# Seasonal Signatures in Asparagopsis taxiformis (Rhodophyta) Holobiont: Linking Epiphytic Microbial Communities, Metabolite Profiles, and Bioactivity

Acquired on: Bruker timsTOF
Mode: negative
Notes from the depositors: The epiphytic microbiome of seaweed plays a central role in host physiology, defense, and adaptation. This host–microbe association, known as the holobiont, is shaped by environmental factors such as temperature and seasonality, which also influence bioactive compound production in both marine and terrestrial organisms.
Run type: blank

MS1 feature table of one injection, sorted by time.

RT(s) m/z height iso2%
10 500.7744 1.3e3 -
12 376.8493 1.4e3 -
14 312.9150 1.2e3 -
21 264.9089 1.4e3 -
34 376.8492 1.4e3 -
34 422.7998 1.4e3 -
34 379.8267 1.4e3 -
35 100.9858 1.5e3 -
36 500.7762 1.5e3 -
37 478.7927 1.2e3 -
39 220.8999 1.2e3 -
41 502.7662 1.5e3 -
46 398.8279 1.4e3 -
46 542.7420 1.1e3 -
47 520.7608 1.4e3 -
53 500.7758 1.2e3 -
64 500.7730 1.1e3 -
65 522.7560 1.2e3 -
69 542.7419 1.3e3 -
69 520.7601 1.3e3 -
71 350.8348 1.3e3 -
72 422.8002 1.3e3 -
76 398.8279 1.4e3 -
84 376.8489 1.2e3 -
87 422.8010 1.3e3 -
90 127.0017 1.3e3 -
96 502.7663 1.5e3 -
96 118.9518 1.1e3 -
100 400.8203 1.4e3 -
105 259.8770 1.4e3 -
109 522.7573 1.2e3 -
110 376.8487 1.3e3 -
117 379.8273 1.3e3 -
124 376.8492 1.1e3 -
127 259.8772 1.2e3 -
133 379.8261 1.3e3 -
134 400.8681 1.5e3 -
138 542.7429 1.4e3 -
142 422.8003 1.4e3 -
145 480.7855 1.2e3 -
150 542.7415 1.1e3 -
154 502.7672 1.4e3 -
154 400.8677 1.3e3 -
161 376.8483 1.1e3 -
163 259.8769 1.4e3 -
165 220.9001 1.4e3 -
165 542.7418 1.2e3 -
168 400.8195 1.5e3 -
182 118.9517 1.3e3 -
190 259.8768 1.2e3 -
194 422.8012 1.4e3 -
196 400.8190 1.2e3 -
197 318.8305 1.4e3 -
200 520.7600 1.4e3 -
210 480.7856 1.2e3 -
212 158.9259 1.5e3 -
214 220.8996 1.2e3 -
215 300.8846 1.2e3 -
219 158.9442 1.2e3 -
227 542.7445 1.2e3 -
227 522.7580 1.1e3 -
234 259.8775 1.2e3 -
240 522.7578 1.3e3 -
242 376.8480 1.2e3 -
246 542.7427 1.3e3 -
247 342.8366 1.4e3 -
247 310.8512 1.3e3 -
248 339.8432 1.3e3 -
252 299.8602 1.5e3 -
253 352.8632 1.3e3 -
259 524.7498 1.3e3 -
261 442.7916 1.0e3 -
262 542.7423 1.4e3 -
263 320.8532 1.4e3 -
263 444.7832 1.4e3 -
265 270.9433 1.2e3 -
271 260.8748 1.1e3 -
274 522.7582 1.2e3 -
275 259.8766 1.4e3 -
275 378.8386 1.4e3 -
275 524.7508 1.2e3 -
277 520.7603 1.2e3 -
281 342.8357 1.2e3 -
288 259.8770 1.1e3 -
290 422.8029 1.5e3 -
291 204.9711 1.4e3 -
291 394.8499 1.0e3 -
303 198.9367 1.5e3 -
306 394.8506 1.1e3 -
323 428.8127 1.1e3 -
324 246.9431 1.3e3 -
329 522.8067 1.4e3 -
335 564.7917 1.4e3 -
336 394.8506 1.3e3 -
338 392.8561 1.4e3 -
352 127.0014 1.5e3 -
359 239.0779 1.3e3 -
363 401.8713 1.4e3 -
363 376.8673 1.2e3 -
367 127.0014 1.5e3 -
